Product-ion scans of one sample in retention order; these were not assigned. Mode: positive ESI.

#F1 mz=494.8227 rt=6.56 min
318.781 (17), 336.801 (16), 363.777 (14), 379.805 (14), 380.801 (15), 381.808 (39), 424.806 (18), 471.801 (27), 487.801 (17), 489.805 (100)

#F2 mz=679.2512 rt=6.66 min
166.128 (5), 268.078 (6), 337.106 (87), 338.105 (6), 365.137 (100), 366.141 (40), 371.240 (5), 475.796 (4), 607.414 (4), 664.457 (4)

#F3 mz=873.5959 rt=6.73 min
139.153 (10), 305.025 (9), 427.951 (8), 650.127 (10), 772.108 (10), 778.549 (12), 790.949 (8), 846.999 (8), 871.119 (12), 873.602 (100)

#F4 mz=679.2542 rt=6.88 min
108.083 (8), 117.090 (6), 159.131 (4), 175.132 (5), 337.105 (38), 338.111 (8), 339.112 (4), 365.137 (100), 366.135 (21), 367.149 (4)

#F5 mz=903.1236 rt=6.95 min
467.311 (9), 563.180 (11), 677.354 (8), 718.996 (9), 829.082 (9), 893.173 (10), 900.131 (14), 900.660 (8), 901.160 (9), 903.127 (100)

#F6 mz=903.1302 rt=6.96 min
166.100 (8), 215.143 (8), 223.132 (8), 290.152 (7), 337.104 (10), 505.104 (8), 865.334 (8), 900.293 (8), 900.644 (9), 903.121 (100)

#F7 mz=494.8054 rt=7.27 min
318.793 (27), 336.798 (40), 363.789 (40), 379.808 (27), 381.799 (62), 408.780 (22), 426.796 (36), 471.792 (46), 472.800 (20), 489.812 (100)

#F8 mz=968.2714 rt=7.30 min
355.070 (98), 359.030 (32), 371.101 (100), 372.102 (67), 373.095 (22), 429.089 (81), 430.086 (33), 431.096 (34), 445.125 (41), 519.139 (22)

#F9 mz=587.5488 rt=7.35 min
189.010 (7), 287.958 (8), 338.104 (11), 455.993 (6), 527.928 (6), 537.826 (7), 540.110 (6), 585.059 (7), 585.443 (7), 587.554 (100)

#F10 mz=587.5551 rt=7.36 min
164.074 (43), 187.110 (54), 223.127 (38), 225.152 (39), 261.898 (38), 276.862 (41), 398.965 (35), 558.017 (45), 585.457 (36), 586.053 (100)

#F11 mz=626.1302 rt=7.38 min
229.917 (3), 245.937 (5), 246.918 (3), 247.933 (4), 331.954 (4), 478.988 (3), 541.004 (5), 622.031 (12), 623.031 (100), 624.036 (14)

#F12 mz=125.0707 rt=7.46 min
84.036 (3), 84.049 (3), 92.945 (3), 102.952 (4), 108.076 (3), 112.949 (4), 115.961 (49), 116.967 (17), 119.955 (2), 125.073 (100)

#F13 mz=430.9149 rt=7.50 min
90.970 (19), 122.075 (7), 158.963 (18), 171.189 (6), 172.090 (4), 226.950 (100), 227.960 (11), 267.975 (4), 294.036 (5), 429.298 (4)

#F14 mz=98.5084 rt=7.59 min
77.991 (12), 87.000 (100), 88.003 (9), 90.943 (11), 96.005 (53), 97.003 (10)

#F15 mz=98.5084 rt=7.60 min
77.994 (6), 78.999 (6), 87.001 (100), 90.943 (13), 96.004 (32), 97.007 (12)

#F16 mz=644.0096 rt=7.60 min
211.965 (4), 421.172 (4), 450.783 (4), 519.177 (4), 552.691 (5), 588.696 (4), 603.349 (4), 622.034 (6), 627.641 (4), 644.010 (100)

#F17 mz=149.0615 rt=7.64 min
97.985 (4), 101.986 (6), 105.031 (27), 118.971 (7), 119.028 (9), 122.968 (6), 128.923 (5), 131.931 (5), 131.975 (9), 149.062 (100)

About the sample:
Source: Homo sapiens
MS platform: maXis
This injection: clinical group: healthy; material: feces
Project: DrugMetabolism
